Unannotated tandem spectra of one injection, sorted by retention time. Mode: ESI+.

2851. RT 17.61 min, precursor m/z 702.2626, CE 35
# Mass | INTENSITY
371.325 | 18
510.153 | 13
539.104 | 33
612.799 | 12
621.886 | 27
626.649 | 17
666.739 | 49
676.019 | 32
684.221 | 100

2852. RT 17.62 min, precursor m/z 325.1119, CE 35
# Mass | INTENSITY
195.225 | 3
248.007 | 3
268.196 | 29
269.198 | 100
270.221 | 14
289.860 | 16
290.894 | 3
308.149 | 18

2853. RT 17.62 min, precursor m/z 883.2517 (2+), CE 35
# Mass | INTENSITY
301.099 | 48
441.919 | 17
609.511 | 79
702.643 | 41
1227.674 | 17
1362.891 | 21
1501.363 | 15
1643.818 | 7
1652.712 | 85
1672.237 | 100
1673.279 | 13
1677.637 | 31
1747.728 | 73
1752.214 | 21

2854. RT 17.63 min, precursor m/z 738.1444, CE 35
# Mass | INTENSITY
297.044 | 100
309.270 | 61
720.012 | 61

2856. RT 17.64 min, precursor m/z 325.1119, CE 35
# Mass | INTENSITY
126.925 | 7
135.086 | 5
144.833 | 11
162.860 | 25
199.065 | 4
216.858 | 3
229.059 | 10
241.066 | 8
246.943 | 7
253.040 | 9
258.097 | 4
258.843 | 21
268.195 | 57
269.145 | 19
271.027 | 32
289.054 | 100
307.043 | 37

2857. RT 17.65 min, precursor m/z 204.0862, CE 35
# Mass | INTENSITY
83.960 | 7
95.917 | 13
113.984 | 51
125.966 | 40
127.008 | 8
137.977 | 21
143.956 | 45
144.920 | 9
150.010 | 10
156.004 | 26
162.090 | 4
168.020 | 100
185.971 | 48
187.018 | 8

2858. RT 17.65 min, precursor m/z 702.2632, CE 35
# Mass | INTENSITY
458.737 | 48
473.430 | 62
491.976 | 24
539.623 | 100
556.220 | 42

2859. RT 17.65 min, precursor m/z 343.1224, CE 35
# Mass | INTENSITY
162.898 | 12
259.052 | 5
271.020 | 5
283.255 | 4
288.920 | 6
289.860 | 7
297.092 | 6
306.991 | 14
314.977 | 9
324.305 | 29
325.008 | 100
325.760 | 5

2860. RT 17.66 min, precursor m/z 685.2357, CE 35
# Mass | INTENSITY
325.162 | 66
342.931 | 100
369.857 | 35
467.168 | 42
468.505 | 16
473.321 | 51
487.182 | 74
648.731 | 48
649.814 | 46
666.729 | 15
667.336 | 49

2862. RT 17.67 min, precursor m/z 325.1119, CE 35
# Mass | INTENSITY
126.932 | 8
135.007 | 4
144.897 | 12
163.017 | 17
216.946 | 5
229.005 | 7
240.988 | 8
247.162 | 6
253.025 | 6
268.182 | 63
269.196 | 21
271.060 | 32
288.966 | 100
306.976 | 42

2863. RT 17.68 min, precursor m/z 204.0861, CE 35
# Mass | INTENSITY
95.965 | 18
113.922 | 59
125.940 | 39
127.038 | 7
137.953 | 27
144.000 | 45
144.973 | 15
150.031 | 8
155.941 | 21
162.080 | 6
162.925 | 4
167.998 | 100
186.035 | 69
186.955 | 8

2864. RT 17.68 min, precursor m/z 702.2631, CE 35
# Mass | INTENSITY
344.804 | 14
354.039 | 11
367.743 | 15
387.089 | 36
395.967 | 23
417.304 | 44
441.060 | 30
540.492 | 49
571.978 | 12
614.000 | 28
684.679 | 100
685.493 | 26

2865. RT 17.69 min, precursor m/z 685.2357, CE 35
# Mass | INTENSITY
324.866 | 78
326.217 | 67
342.888 | 31
355.288 | 17
378.775 | 8
397.992 | 16
486.819 | 100
487.469 | 65
559.533 | 10
595.128 | 9
605.128 | 22
619.309 | 13
627.019 | 14
649.146 | 39
666.362 | 75
667.289 | 82
668.016 | 31

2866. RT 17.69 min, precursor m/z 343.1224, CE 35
# Mass | INTENSITY
163.032 | 6
253.068 | 8
270.940 | 3
283.107 | 3
288.926 | 11
297.104 | 6
307.130 | 13
315.052 | 6
325.033 | 100
326.005 | 6

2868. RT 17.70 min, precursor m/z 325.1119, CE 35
# Mass | INTENSITY
126.994 | 6
144.988 | 11
162.875 | 18
216.895 | 4
228.951 | 6
241.066 | 8
246.982 | 6
253.090 | 8
258.200 | 6
258.962 | 20
268.165 | 100
269.189 | 31
271.064 | 29
288.346 | 18
289.057 | 98
307.077 | 32

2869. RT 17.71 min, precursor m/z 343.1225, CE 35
# Mass | INTENSITY
162.866 | 14
217.010 | 9
264.863 | 3
307.161 | 8
324.971 | 100
326.088 | 5

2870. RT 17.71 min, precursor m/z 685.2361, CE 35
# Mass | INTENSITY
343.085 | 100
376.711 | 26
457.916 | 43
486.779 | 59
487.985 | 17
595.406 | 28
666.768 | 85

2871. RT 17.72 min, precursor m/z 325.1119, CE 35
# Mass | INTENSITY
236.169 | 3
259.951 | 4
268.141 | 29
269.161 | 100
270.285 | 15
272.041 | 5
289.982 | 33
308.293 | 11

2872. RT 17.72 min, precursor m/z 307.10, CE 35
# Mass | INTENSITY
144.938 | 5
162.882 | 6
198.959 | 5
210.906 | 4
223.072 | 4
228.877 | 8
241.001 | 7
243.040 | 6
247.164 | 6
252.956 | 9
260.920 | 15
271.053 | 29
277.066 | 5
279.158 | 7
289.110 | 100

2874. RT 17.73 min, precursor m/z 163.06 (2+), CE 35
# Mass | INTENSITY
84.863 | 4
96.942 | 6
102.773 | 7
114.957 | 10
116.908 | 95
126.956 | 16
134.926 | 33
144.906 | 100

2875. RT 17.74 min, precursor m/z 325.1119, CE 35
# Mass | INTENSITY
205.018 | 4
212.202 | 5
233.229 | 5
268.206 | 24
269.183 | 100
270.281 | 15
271.950 | 5
290.201 | 19
295.304 | 3
308.089 | 15

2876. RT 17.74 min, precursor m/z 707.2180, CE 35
# Mass | INTENSITY
365.152 | 100

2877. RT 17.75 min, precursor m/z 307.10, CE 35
# Mass | INTENSITY
126.962 | 5
144.848 | 6
163.012 | 8
224.987 | 3
229.055 | 8
240.957 | 11
243.043 | 7
246.995 | 5
253.101 | 7
258.935 | 4
261.075 | 17
271.041 | 25
276.990 | 4
279.094 | 6
289.000 | 100

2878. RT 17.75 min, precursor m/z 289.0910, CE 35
# Mass | INTENSITY
127.048 | 13
144.875 | 16
162.959 | 9
199.061 | 13
201.185 | 4
207.986 | 19
211.004 | 7
223.095 | 9
225.034 | 9
228.915 | 11
235.034 | 5
240.989 | 7
243.129 | 15
253.045 | 28
259.065 | 4
261.075 | 8
271.061 | 100
279.985 | 80

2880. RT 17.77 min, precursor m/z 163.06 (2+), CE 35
# Mass | INTENSITY
96.937 | 7
98.867 | 3
102.820 | 8
114.832 | 9
116.910 | 100
126.842 | 11
134.908 | 29
144.946 | 85

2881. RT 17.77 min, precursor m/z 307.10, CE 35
# Mass | INTENSITY
144.957 | 6
162.995 | 6
181.135 | 5
198.846 | 3
217.017 | 4
229.091 | 8
234.993 | 4
241.041 | 11
242.909 | 11
246.827 | 8
260.893 | 21
265.161 | 3
271.073 | 27
279.156 | 7
289.009 | 100

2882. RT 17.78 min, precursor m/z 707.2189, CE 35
# Mass | INTENSITY
365.225 | 100
535.998 | 9

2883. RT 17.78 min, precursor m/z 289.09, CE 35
# Mass | INTENSITY
126.997 | 13
144.896 | 11
162.879 | 6
169.134 | 4
199.118 | 9
207.162 | 3
208.049 | 16
211.093 | 5
223.056 | 6
225.134 | 3
228.972 | 9
235.182 | 3
241.110 | 5
243.093 | 14
253.060 | 19
261.086 | 4
271.073 | 100
280.034 | 47

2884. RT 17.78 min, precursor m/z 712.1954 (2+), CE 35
# Mass | INTENSITY
306.964 | 3
342.615 | 7
360.503 | 4
369.429 | 3
370.258 | 13
539.899 | 13
541.149 | 100
577.051 | 5
737.185 | 7
738.778 | 25
739.493 | 3

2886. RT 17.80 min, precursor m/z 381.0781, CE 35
# Mass | INTENSITY
134.970 | 13
200.817 | 46
218.954 | 42
253.102 | 15
265.050 | 35
281.218 | 72
282.150 | 30
291.257 | 84
293.327 | 14
297.712 | 9
308.255 | 16
317.140 | 11
321.212 | 33
332.933 | 17
335.157 | 84
345.202 | 27
363.211 | 100
371.738 | 25

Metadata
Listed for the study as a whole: food metagenome, blank sample
Mass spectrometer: LTQ-FT (Thermo Fisher Scientific)
This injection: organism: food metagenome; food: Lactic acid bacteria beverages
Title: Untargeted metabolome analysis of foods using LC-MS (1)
